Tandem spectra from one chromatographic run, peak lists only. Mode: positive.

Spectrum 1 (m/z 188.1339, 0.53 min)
142.123	100
86.096	56
141.961	27
100.077	20
84.079	19
141.102	17
182.961	17
97.968	16
131.963	15
181.037	14

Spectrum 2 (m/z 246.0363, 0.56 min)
200.128	100
228.123	55
131.055	43
218.138	34
246.037	22
201.130	21
182.119	19
190.074	16
86.097	16
87.032	10

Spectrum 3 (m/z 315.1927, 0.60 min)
315.192	100
255.167	14
245.114	10
185.093	7
254.160	7
179.086	6
197.092	4
199.109	4
313.171	4
313.243	4

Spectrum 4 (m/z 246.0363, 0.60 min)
200.128	100
131.057	77
228.123	40
218.138	26
229.127	17
86.097	17
190.067	17
201.131	17
114.056	16
246.038	16

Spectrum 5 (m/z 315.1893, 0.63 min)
315.191	100
255.170	13
245.113	5
256.172	4
185.096	4
214.110	4
149.067	3
217.112	3
275.010	3
123.053	3

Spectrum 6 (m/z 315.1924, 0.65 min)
315.192	100
255.173	24
199.109	7
254.160	6
227.098	6
158.965	4
272.862	4
262.910	4
297.192	4
161.072	3

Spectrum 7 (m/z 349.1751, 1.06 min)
349.176	100
105.069	33
201.123	14
329.179	14
186.111	12
272.077	10
223.037	10
261.122	9
193.026	8
219.968	8

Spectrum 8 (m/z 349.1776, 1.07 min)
349.174	100
186.111	16
105.066	16
201.135	10
331.184	10
287.960	9
295.170	9
105.051	8
313.174	8
227.202	7

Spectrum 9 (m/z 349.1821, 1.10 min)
186.112	100
295.162	60
347.186	48
330.878	37
177.044	35
217.155	35
273.977	29
198.964	28
214.097	28
294.840	28

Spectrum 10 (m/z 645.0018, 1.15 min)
645.010	100
503.117	43
433.916	39
280.115	38
498.076	36
526.888	35
554.581	35
434.939	34
211.104	32
546.789	32

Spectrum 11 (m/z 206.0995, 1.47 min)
188.070	100
146.060	53
189.071	12
159.090	10
147.062	9
118.062	8
170.058	6
132.081	5
145.084	4
190.077	4

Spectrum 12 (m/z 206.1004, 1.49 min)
188.071	100
146.060	33
189.074	12
144.082	12
118.065	10
159.093	7
132.082	5
130.065	4

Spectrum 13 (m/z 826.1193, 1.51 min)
622.025	100
205.098	38
623.032	29
188.067	15
540.015	12
453.464	9
488.015	8
688.276	7
208.106	7
267.938	6

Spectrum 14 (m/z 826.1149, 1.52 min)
622.035	100
623.045	26
205.096	17
188.069	14
146.062	13
558.005	12
540.019	11
393.970	10
191.965	9
557.009	9

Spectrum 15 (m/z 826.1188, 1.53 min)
622.022	100
205.098	24
623.031	22
159.091	10
724.676	7
244.919	7
257.959	7
747.029	7
283.960	6
541.551	6

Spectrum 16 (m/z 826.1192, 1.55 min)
622.031	100
205.096	27
188.074	24
623.029	15
539.998	6
558.025	5
206.092	5
621.868	5
146.057	4
448.449	4

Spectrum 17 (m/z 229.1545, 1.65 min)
229.151	100
116.071	57
86.096	54
177.021	15
121.976	14
196.047	12
97.989	12
145.927	10
167.025	9
204.968	7

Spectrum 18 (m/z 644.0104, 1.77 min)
644.010	100
280.027	14
602.026	11
565.431	8
290.902	8
567.876	8
640.644	8
321.079	7
493.198	7
525.073	7

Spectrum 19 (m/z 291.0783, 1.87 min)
289.090	100
291.078	76
266.914	16
155.048	13
154.046	12
240.242	11
248.856	11
273.027	11
107.051	10
174.918	10

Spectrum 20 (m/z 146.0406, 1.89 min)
135.039	100
142.037	90
117.037	86
104.033	83
98.027	79
127.076	79
128.935	76
133.035	74
115.011	71
88.043	62

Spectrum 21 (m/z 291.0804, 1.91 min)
289.089	100
291.084	80
159.032	17
231.079	13
245.115	13
145.077	12
181.034	10
249.054	10
170.022	10
214.005	10

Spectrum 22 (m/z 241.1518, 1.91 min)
89.058	100
134.090	80
239.159	37
133.084	35
90.063	33
241.154	23
151.078	19
206.062	18
177.113	16
178.110	16

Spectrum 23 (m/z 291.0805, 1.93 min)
289.089	100
223.874	10
214.004	10
266.010	9
157.975	7
159.027	6
161.073	6
231.087	6
172.076	6
207.056	6

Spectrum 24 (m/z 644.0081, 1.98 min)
644.008	100
357.044	10
557.193	10
624.758	9
139.128	9
433.243	9
147.116	8
286.773	7
289.063	7
181.961	7

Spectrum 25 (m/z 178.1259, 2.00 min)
178.122	100
91.053	26
119.049	24
167.020	13
166.984	8
133.003	8
133.061	5

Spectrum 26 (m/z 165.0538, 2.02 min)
123.044	100
165.054	24
120.085	14
150.031	9
140.977	8
130.999	7
137.062	7
131.073	5
127.067	5
136.960	5

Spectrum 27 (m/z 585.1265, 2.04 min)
403.069	100
239.022	81
421.078	68
257.032	67
275.045	51
221.020	37
404.073	22
197.011	17
203.005	17
258.037	14

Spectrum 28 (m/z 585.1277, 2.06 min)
257.035	100
239.024	89
221.013	80
403.073	56
421.078	43
275.041	35
258.035	30
203.005	28
404.078	27
422.079	19

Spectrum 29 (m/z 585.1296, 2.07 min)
403.069	100
421.078	73
257.033	67
239.022	59
221.012	23
404.076	15
275.039	14
312.040	11
234.072	10
271.009	10

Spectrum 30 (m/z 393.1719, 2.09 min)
393.173	100
282.035	11
373.201	10
155.085	9
341.155	9
361.219	9
371.107	8
303.097	8
339.143	8
342.151	8

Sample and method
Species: Homo sapiens
Acquired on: maXis impact HD
Study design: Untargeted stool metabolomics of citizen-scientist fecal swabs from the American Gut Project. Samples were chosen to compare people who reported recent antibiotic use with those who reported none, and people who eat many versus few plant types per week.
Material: stool (fecal swab)
Method: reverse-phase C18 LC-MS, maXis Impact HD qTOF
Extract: 90% ethanol-water
Title: American Gut Phase 1 - Metabolomics
Keywords: human, stool, fecal, metabolome
